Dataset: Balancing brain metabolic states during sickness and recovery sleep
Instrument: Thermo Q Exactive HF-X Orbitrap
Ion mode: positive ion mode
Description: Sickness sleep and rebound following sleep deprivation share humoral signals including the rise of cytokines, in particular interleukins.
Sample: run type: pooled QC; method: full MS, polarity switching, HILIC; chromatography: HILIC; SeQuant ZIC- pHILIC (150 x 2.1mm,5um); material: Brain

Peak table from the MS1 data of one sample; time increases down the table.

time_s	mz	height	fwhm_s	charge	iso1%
652	194.9817	1.8e6	20	-	-
652	392.9146	1.6e6	12	-	-
652	132.2229	8.9e5	10	-	-
652	585.8163	8.0e5	8	-	-
652	409.8521	6.7e5	11	-	-
652	351.0147	4.5e5	9	-	-
652	78.3165	4.3e5	13	-	-
652	572.8151	4.1e5	18	-	-
652	78.3172	3.8e5	10	-	-
652	80.9727	3.2e5	10	-	-
652	408.8545	2.6e5	17	-	-
653	374.9042	3.8e6	12	1	18
653	239.9669	2.3e6	18	-	-
653	257.9774	2.1e6	22	-	-
653	621.3175	1.2e6	8	-	-
653	721.8888	7.5e5	12	-	-
653	132.2244	7.4e5	9	-	-
653	314.9436	5.8e5	20	-	-
653	146.9803	4.6e5	16	-	-
653	140.9495	3.6e5	11	-	-
654	176.9652	4.4e6	12	-	-
654	352.8832	2.6e6	16	-	-
654	552.8562	2.6e6	11	-	-
654	194.0203	2.3e6	18	-	-
654	193.9911	2.0e6	12	-	-
654	176.9784	1.9e6	9	-	-
654	140.0107	1.6e6	12	-	-
654	282.9909	1.2e6	23	-	-
654	545.9251	1.1e6	14	-	-
654	220.0020	8.3e5	11	-	-
654	177.6576	8.1e5	10	-	-
654	176.2888	7.7e5	9	-	-
654	200.9906	6.1e5	12	-	-
654	78.9938	4.6e5	4	-	-
654	354.8707	4.6e5	10	-	-
654	291.0819	4.3e5	12	-	-
654	274.9148	3.0e5	19	-	-
655	194.9947	1.4e6	19	-	-
655	393.9195	8.6e5	29	-	-
655	238.0377	7.3e5	7	-	-
655	728.8207	7.0e5	12	-	-
655	714.4761	4.4e5	13	-	-
655	194.0471	3.9e5	18	-	-
655	217.9715	3.6e5	25	-	-
655	119.0855	3.2e5	26	-	-
657	176.9641	2.6e6	12	-	-
657	176.9503	1.8e6	11	-	-
657	176.9798	1.3e6	9	-	-
657	176.9612	1.2e6	11	-	-
657	827.9200	3.0e5	10	-	-
658	194.0019	2.7e6	16	-	-
658	613.1584	2.3e6	7	-	-
658	376.8927	2.2e6	25	-	-
658	308.0809	9.0e5	7	-	-
658	710.2193	8.6e5	8	-	-
658	710.3626	5.6e5	21	-	-
658	735.2154	5.5e5	3	-	-
658	410.9458	4.0e5	10	-	-
659	621.4425	7.5e5	13	-	-
659	149.0597	4.8e5	122	-	-
659	164.0667	4.4e5	36	-	-
659	352.9067	3.9e5	7	-	-
659	158.9561	2.9e5	4	-	-
659	177.0001	2.9e5	31	-	-
659	120.0654	2.8e5	12	-	-
660	352.9855	1.9e6	11	-	-
660	710.0766	1.1e6	11	-	-
660	80.9732	4.3e5	7	-	-
661	194.0062	8.0e5	3	-	-
661	352.9578	6.7e5	12	-	-
661	168.1231	3.2e5	7	-	-
662	193.9934	2.3e6	8	-	-
662	193.9926	2.0e6	9	-	-
662	153.0910	4.1e5	6	-	-
663	176.9675	5.2e6	7	-	-
663	176.9912	4.2e6	4	-	-
663	212.0892	6.1e5	6	-	-
663	172.1160	5.3e5	29	-	-
663	544.4568	3.5e5	9	-	-
664	260.1965	2.9e6	11	1	11
664	176.9638	1.4e6	12	-	-
664	193.1335	3.3e5	293	-	-
664	228.1956	2.6e5	15	-	-
665	126.1025	2.5e6	12	1	7
665	263.0870	1.2e6	9	-	-
665	621.1921	6.4e5	13	-	-
665	171.1491	3.4e5	26	-	-
665	225.1311	2.9e5	21	-	-
667	176.9757	4.4e6	20	-	-
667	128.1069	3.1e6	113	1	9
667	621.5681	6.7e5	13	-	-
667	212.1003	5.5e5	18	-	-
667	714.8914	5.3e5	12	-	-
668	193.9921	1.3e6	7	-	-
668	109.0760	6.4e5	16	-	-
668	249.0714	3.9e5	9	-	-
668	249.1846	2.6e5	17	-	-
669	714.4746	5.6e5	29	3	113
670	194.0048	5.6e5	27	-	-
670	710.5061	3.9e5	8	-	-
670	488.3938	3.6e5	61	-	-
670	176.9296	3.2e5	11	-	-
671	205.1544	1.2e6	12	-	-
671	714.6403	6.3e5	11	-	-
671	327.2523	3.6e5	25	-	-
671	89.0708	2.6e5	34	-	-
672	621.6931	5.2e5	10	-	-
672	355.2837	3.6e5	14	-	-
673	176.9506	1.9e6	8	-	-
673	176.9533	1.6e6	17	-	-
673	828.2550	3.3e5	10	-	-
673	222.1122	2.5e5	9	-	-
674	188.1153	1.2e6	10	2	19
674	74.0963	6.2e5	53	-	-
674	105.1035	4.6e5	7	-	-
674	709.6470	3.4e5	7	-	-
675	104.1153	1.4e6	4	-	-
675	709.9331	1.1e6	12	-	-
675	714.5572	6.7e5	8	-	-
675	714.9754	4.0e5	15	-	-
675	309.0939	3.9e5	22	-	-
677	104.1088	1.8e6	11	-	-
677	104.1147	1.7e6	4	-	-
677	104.0978	1.5e6	7	-	-
677	104.1041	9.0e5	6	-	-
677	259.0210	3.2e5	4	-	-
678	176.9789	8.4e5	4	-	-
679	444.0308	1.1e6	10	1	17
679	352.9223	8.1e5	40	-	-
679	165.1133	2.7e5	30	-	-
680	251.1274	2.8e5	15	-	-
680	619.9944	2.5e5	7	-	-
681	352.9214	7.4e5	11	-	-
681	148.0966	3.7e5	43	-	-
681	612.8354	2.7e5	7	-	-
682	135.1015	2.8e6	72	-	-
682	176.9747	2.7e6	7	-	-
682	195.9768	6.2e5	34	-	-
682	259.9661	5.1e5	104	-	-
682	352.9516	3.4e5	9	-	-
683	621.5679	4.8e5	9	-	-
683	212.0887	4.2e5	8	-	-
686	714.7244	8.6e5	9	-	-
686	139.0024	6.7e5	8	-	-
686	881.8294	2.5e5	46	-	-
687	132.1018	2.6e6	64	-	-
687	176.9667	1.9e6	25	-	-
687	129.0180	7.7e5	9	-	-
687	779.6087	3.6e5	4	-	-
687	122.0711	3.1e5	13	-	-
687	193.0341	2.9e5	9	-	-
688	147.0286	3.7e5	11	-	-
688	111.0075	2.7e5	10	-	-
689	265.1113	5.6e5	16	-	-
689	212.0891	4.5e5	27	-	-
690	114.0661	4.4e6	17	-	-
690	124.0868	2.4e6	7	-	-
690	176.9900	2.0e6	11	-	-
690	212.1200	4.6e5	27	-	-
690	213.0945	3.6e5	63	-	-
690	612.6931	2.9e5	7	-	-
691	352.9469	5.4e5	18	-	-
691	354.9139	3.5e5	25	-	-
692	98.9841	2.6e6	6	-	-
692	406.1450	3.7e5	8	-	-
693	322.9922	5.0e6	8	1	6
693	341.0029	2.1e6	9	-	-
693	516.9665	8.6e5	9	-	-
693	614.7718	5.0e5	7	1	30
693	224.0762	3.1e5	8	-	-
694	114.0661	4.7e6	8	-	-
694	692.9303	3.9e5	8	-	-
696	194.0843	3.7e6	6	-	-
696	176.9522	1.8e6	7	-	-
696	193.9755	6.9e5	11	-	-
696	352.9230	6.6e5	59	-	-
696	212.0894	4.5e5	29	-	-
696	492.8773	3.8e5	9	-	-
696	659.8243	2.5e5	8	-	-
697	124.0869	2.3e6	11	-	-
697	333.9401	7.9e5	10	-	-
697	316.9137	5.6e5	10	-	-
697	195.1226	3.0e5	65	-	-
698	104.0705	5.8e6	12	-	-
698	621.1913	3.2e5	4	2	104
699	98.9841	2.0e6	15	-	-
699	176.9673	1.5e6	7	-	-
699	175.1441	9.9e5	12	-	-
699	306.0749	3.6e5	11	-	-
700	176.9532	1.1e6	7	-	-
700	152.0705	5.2e5	34	-	-
701	114.0661	4.6e6	3	-	-
701	176.9902	1.5e6	12	-	-
701	212.1199	3.9e5	12	-	-
702	98.9841	2.0e6	7	-	-
703	464.0806	5.0e6	8	1	15
703	130.0498	3.2e6	7	-	-
703	212.0985	7.3e5	8	-	-
703	424.1014	2.8e5	9	-	-
703	714.7245	2.6e5	10	-	-
705	176.9667	1.6e6	20	-	-
705	193.9935	6.5e5	25	-	-
705	212.0901	4.5e5	16	-	-
706	194.0843	4.3e6	19	-	-
706	122.0810	2.8e6	81	-	-
706	176.9769	8.3e5	22	-	-
706	95.9965	4.4e5	9	-	-
707	124.0868	2.3e6	15	-	-
707	352.8811	4.0e5	12	-	-
707	362.9385	2.8e5	16	-	-
707	352.9517	2.6e5	10	-	-
708	275.9429	6.7e5	20	-	-
708	258.9163	4.5e5	17	-	-
708	134.1174	2.9e5	11	-	-
709	352.9469	5.5e5	22	-	-
709	456.8492	4.6e5	17	-	-
709	212.1007	4.4e5	67	-	-
709	178.1334	3.8e5	22	-	-
710	114.0661	4.8e6	10	-	-
710	176.9895	1.6e6	9	-	-
710	176.9673	1.3e6	9	-	-
710	321.9122	1.1e6	21	-	-
711	334.9239	4.5e5	53	-	-
711	212.1198	4.4e5	11	-	-
711	212.1023	3.9e5	22	-	-
711	434.8802	3.5e5	15	-	-
712	176.9905	1.5e6	7	-	-
712	632.8130	2.7e5	22	-	-
714	135.1014	2.6e6	21	-	-
714	203.1500	2.5e6	12	1	8
714	98.9841	2.2e6	20	-	-
715	95.9964	3.8e5	8	-	-
716	406.1448	5.0e5	10	-	-
717	114.0660	4.9e6	6	-	-
717	523.9971	3.0e5	8	-	-
718	352.8809	3.9e5	16	-	-
719	130.0498	3.7e6	26	-	-
719	176.9522	1.4e6	4	-	-
719	516.9666	4.8e5	9	-	-
719	692.9301	2.6e5	9	-	-
720	341.0028	1.2e6	9	-	-
720	95.9965	3.2e5	7	-	-
720	358.0293	2.8e5	8	-	-
721	124.0869	2.4e6	11	-	-
721	397.9199	4.9e5	66	-	-
724	352.9471	4.7e5	44	-	-
724	76.0756	2.6e5	13	-	-
725	176.9897	1.3e6	13	-	-
725	176.9503	5.5e5	6	-	-
725	194.0196	5.1e5	17	-	-
725	238.0237	5.0e5	15	-	-
725	352.9882	4.0e5	17	-	-
725	212.1197	3.5e5	17	-	-
726	189.1596	2.1e6	3	-	-
726	176.9543	4.8e5	4	-	-
727	176.9537	4.0e5	4	-	-
728	164.1280	3.9e5	18	-	-
729	95.9965	3.3e5	7	-	-
729	176.9826	2.8e5	11	-	-
730	114.0661	4.6e6	8	-	-
731	193.9905	2.6e5	15	-	-
733	135.1015	3.4e6	40	-	-
733	176.9516	1.2e6	10	-	-
733	193.9757	5.0e5	15	-	-
734	212.0697	4.0e5	13	-	-
734	352.8814	3.7e5	17	-	-
735	176.9666	1.2e6	22	-	-
735	130.0862	9.7e5	13	-	-
735	193.9927	4.8e5	24	-	-
735	84.0807	4.1e5	12	-	-
736	98.9841	1.9e6	11	-	-
737	122.0811	2.7e6	8	-	-
737	95.9965	3.3e5	8	-	-
739	104.0705	5.9e6	22	-	-
739	124.0869	2.2e6	25	-	-
739	176.9667	1.1e6	34	-	-
739	212.0890	4.4e5	34	-	-
740	194.0844	4.4e6	33	-	-
742	193.9939	9.5e5	11	-	-
742	212.0907	8.5e5	8	-	-
743	114.0661	5.7e6	10	-	-
743	86.0599	2.0e6	13	1	6
743	103.0865	7.8e5	12	-	-
743	95.9965	3.4e5	10	-	-
744	132.1018	2.9e6	29	-	-
744	212.1010	4.7e5	31	-	-
745	510.8881	2.8e5	12	-	-
746	100.1120	5.1e5	24	-	-
747	132.1018	2.7e6	10	-	-
747	401.8786	4.9e5	19	-	-
747	194.0197	4.3e5	46	-	-
748	352.9886	3.8e5	47	-	-
749	176.9902	1.1e6	37	-	-
752	176.9510	7.0e5	18	-	-
753	212.0685	2.6e5	29	-	-
754	194.0844	3.9e6	17	-	-
754	191.1389	7.3e5	11	-	-
755	114.0661	5.1e6	9	-	-
757	98.9841	1.7e6	28	-	-
758	128.1069	2.3e6	40	-	-
758	213.0945	3.5e5	40	-	-
759	104.0705	5.9e6	12	-	-
759	124.0869	2.1e6	51	-	-
759	176.9668	1.0e6	11	-	-
761	193.9934	3.9e5	11	-	-
762	322.0764	3.6e6	8	1	11
762	304.0659	3.1e5	9	-	-
763	352.9476	5.0e5	34	-	-
764	133.0971	6.7e5	11	-	-
764	176.9508	5.4e5	11	-	-
765	161.1283	1.2e6	4	-	-
765	116.0705	6.7e5	18	-	-
767	135.1015	3.0e6	13	-	-
767	132.1018	2.5e6	21	-	-
767	536.8842	6.5e5	125	-	-
768	194.0844	3.9e6	7	-	-
768	171.1127	2.8e6	30	-	-
768	176.9665	1.0e6	11	-	-
768	212.0902	5.0e5	26	-	-
768	212.1200	3.9e5	45	-	-
770	173.0808	8.4e5	300	-	-
770	95.9965	2.7e5	16	-	-
771	72.0807	6.5e5	22	-	-
771	352.9221	5.4e5	47	-	-
771	193.9926	4.1e5	39	-	-
773	123.5942	5.5e5	9	-	-
773	84.0807	3.3e5	15	-	-
774	144.1019	2.1e6	12	1	6
775	513.0559	3.0e5	10	-	-
779	136.0617	2.8e6	35	-	-
780	137.0710	3.9e6	7	1	9
780	176.9665	9.4e5	8	-	-
780	255.0972	3.4e5	16	-	-
781	135.1015	3.0e6	15	-	-
781	98.9842	1.5e6	7	-	-
781	176.9521	9.7e5	22	-	-
781	193.9761	3.7e5	28	-	-
782	132.1019	2.5e6	9	-	-
782	352.8817	3.5e5	28	-	-
783	114.0662	5.5e6	34	-	-
784	130.0499	3.4e6	24	-	-
784	124.0968	2.1e6	194	-	-
784	176.9755	1.1e6	29	-	-
784	352.9477	5.1e5	22	-	-
784	194.0030	4.2e5	65	-	-
784	193.9935	3.4e5	12	-	-
785	336.9148	4.3e5	10	-	-
786	137.0597	5.4e5	40	-	-
788	154.0862	4.8e5	45	-	-
789	194.0845	4.0e6	22	-	-
789	122.0812	3.1e6	20	-	-
789	171.1128	2.8e6	19	-	-
789	128.1069	2.2e6	33	-	-
789	212.1008	5.2e5	27	-	-
789	212.0702	4.0e5	25	-	-
790	198.9531	3.6e6	109	-	-
791	176.9668	9.1e5	20	-	-
791	232.1654	3.2e5	12	-	-
792	352.9881	3.3e5	20	-	-
793	213.0947	3.3e5	183	-	-
794	212.1001	3.8e5	56	-	-
795	176.9900	9.0e5	13	-	-
799	98.9841	1.6e6	11	-	-
799	176.9668	1.1e6	25	-	-
799	904.7699	6.7e5	90	-	-
799	212.0890	4.5e5	52	-	-
800	104.0705	5.6e6	11	-	-
800	194.0844	4.1e6	12	-	-
800	135.1015	3.2e6	24	-	-
802	95.9965	2.5e5	15	-	-
803	176.9519	9.1e5	15	-	-
803	352.9223	5.3e5	58	-	-
803	352.8814	3.4e5	15	-	-
803	193.9759	3.3e5	16	-	-
804	84.0807	7.4e5	4	-	-
806	212.0700	3.9e5	16	-	-
807	155.1269	2.6e6	4	-	-
808	850.9678	3.8e5	13	-	-
810	171.1128	2.8e6	61	-	-
810	675.0039	8.0e5	13	-	-
811	130.0862	5.1e6	10	1	5
811	155.1269	4.7e6	8	-	-
811	194.0844	4.3e6	25	-	-
811	122.0811	3.1e6	15	1	5
811	136.0618	2.9e6	30	-	-
811	499.0400	2.0e6	12	-	-
811	84.0807	1.9e6	8	-	-
811	86.0600	1.5e6	143	-	-
811	137.1034	1.5e6	10	-	-
811	507.0544	6.3e5	12	-	-
811	323.0763	5.9e5	11	-	-
811	90.0945	5.6e5	12	-	-
811	683.0183	2.6e5	11	-	-
812	352.9879	3.0e5	16	-	-
813	176.9909	8.4e5	8	-	-
813	212.0901	4.1e5	20	-	-
816	98.9841	1.6e6	16	-	-
816	212.0699	3.7e5	17	-	-
817	352.8810	3.2e5	16	-	-
819	135.1015	3.2e6	25	-	-
